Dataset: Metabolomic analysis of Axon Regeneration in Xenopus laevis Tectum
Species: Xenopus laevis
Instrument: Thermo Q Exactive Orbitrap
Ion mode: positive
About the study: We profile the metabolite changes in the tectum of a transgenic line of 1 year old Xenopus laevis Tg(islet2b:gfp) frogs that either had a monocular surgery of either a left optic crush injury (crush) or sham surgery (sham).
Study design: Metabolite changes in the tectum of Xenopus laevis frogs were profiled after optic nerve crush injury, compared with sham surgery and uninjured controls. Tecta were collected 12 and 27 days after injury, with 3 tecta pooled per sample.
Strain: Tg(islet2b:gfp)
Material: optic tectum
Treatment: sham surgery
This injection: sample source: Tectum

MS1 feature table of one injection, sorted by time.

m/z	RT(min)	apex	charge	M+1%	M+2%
664.461	13.22	2.1e5	1	23	-
126.128	13.22	2.1e5	-	-	-
158.154	13.22	2.0e5	-	-	-
226.951	13.22	2.0e5	-	-	-
268.211	13.22	2.0e5	-	-	-
553.312	13.22	2.0e5	1	27	-
314.304	13.22	2.0e5	1	21	-
331.208	13.22	1.9e5	1	12	-
318.278	13.22	1.9e5	1	23	27
330.315	13.22	1.8e5	1	16	-
337.145	13.22	1.8e5	1	25	-
318.291	13.22	1.8e5	-	-	-
150.127	13.22	1.7e5	-	-	-
685.391	13.22	1.7e5	-	-	-
388.253	13.22	1.6e5	-	-	-
348.325	13.22	1.5e5	-	-	-
344.227	13.22	1.5e5	1	14	-
365.156	13.22	1.5e5	-	-	-
300.201	13.22	1.5e5	-	-	-
302.283	13.22	1.5e5	-	-	-
122.096	13.22	1.5e5	-	-	-
254.284	13.22	1.5e5	-	-	-
371.091	13.22	1.5e5	1	21	-
349.182	13.22	1.4e5	-	-	-
141.138	13.22	1.4e5	-	-	-
488.357	13.22	1.4e5	1	40	-
409.182	13.22	1.4e5	-	-	-
212.149	13.22	1.4e5	-	-	-
118.086	13.22	1.4e5	-	-	-
708.487	13.22	1.4e5	-	-	-
278.232	13.22	1.3e5	-	-	-
127.123	13.22	1.3e5	-	-	-
195.122	13.22	1.3e5	-	-	-
172.169	13.22	1.2e5	-	-	-
289.140	13.22	1.2e5	-	-	-
136.112	13.22	1.2e5	-	-	-
432.279	13.22	1.2e5	-	-	-
186.185	13.22	1.2e5	-	-	-
228.268	13.22	1.2e5	-	-	-
169.170	13.22	1.2e5	-	-	-
160.133	13.22	1.2e5	-	-	-
493.312	13.22	1.2e5	1	23	-
321.130	13.22	1.2e5	-	-	-
196.144	13.22	1.2e5	-	-	-
294.278	13.22	1.2e5	-	-	-
453.209	13.22	1.2e5	-	-	-
226.012	13.22	1.1e5	-	-	-
202.180	13.22	1.1e5	-	-	-
509.286	13.22	1.1e5	1	39	-
233.078	13.22	1.1e5	-	-	-
537.339	13.22	1.1e5	1	37	-
277.104	13.22	1.1e5	-	-	-
183.149	13.22	1.1e5	-	-	-
144.138	13.22	1.1e5	-	-	-
155.154	13.22	1.0e5	-	-	-
193.181	13.22	1.0e5	-	-	-
116.143	13.22	1.0e5	-	-	-
188.164	13.22	1.0e5	-	-	-
729.417	13.22	1.0e5	1	37	-
340.320	13.22	1.0e5	-	-	-
329.172	13.22	1.0e5	-	-	-
128.143	13.22	9.9e4	-	-	-
328.232	13.22	9.9e4	-	-	-
270.315	13.22	9.7e4	-	-	-
173.078	13.22	9.7e4	-	-	-
320.294	13.22	9.5e4	-	-	-
200.200	13.22	9.5e4	-	-	-
169.133	13.22	9.3e4	-	-	-
310.273	13.22	9.2e4	-	-	-
242.247	13.22	9.2e4	-	-	-
393.208	13.22	8.9e4	-	-	-
214.216	13.22	8.8e4	-	-	-
294.938	13.22	8.6e4	-	-	-
425.286	13.22	8.5e4	-	-	-
326.377	13.22	8.5e4	-	-	-
391.192	13.22	8.4e4	-	-	-
156.042	13.22	8.4e4	-	-	-
495.089	13.22	8.4e4	-	-	-
581.365	13.22	8.4e4	-	-	-
368.351	13.22	8.3e4	-	-	-
129.139	13.22	8.3e4	-	-	-
174.149	13.22	8.2e4	-	-	-
120.081	13.22	8.2e4	-	-	-
272.294	13.22	8.2e4	-	-	-
752.514	13.22	8.1e4	1	40	-
233.174	13.22	8.1e4	-	-	-
158.964	13.22	8.1e4	-	-	-
181.133	13.22	7.8e4	-	-	-
625.390	13.22	7.8e4	1	29	-
497.234	13.22	7.8e4	-	-	-
368.424	13.22	7.7e4	-	-	-
291.216	13.22	7.7e4	-	-	-
444.331	13.22	7.7e4	-	-	-
148.133	13.22	7.6e4	-	-	-
108.081	13.22	7.6e4	-	-	-
449.286	13.22	7.4e4	-	-	-
168.113	13.22	7.3e4	-	-	-
103.956	13.22	7.2e4	-	-	-
88.112	13.32	4.6e5	1	7	-
105.042	13.32	4.4e5	-	-	-
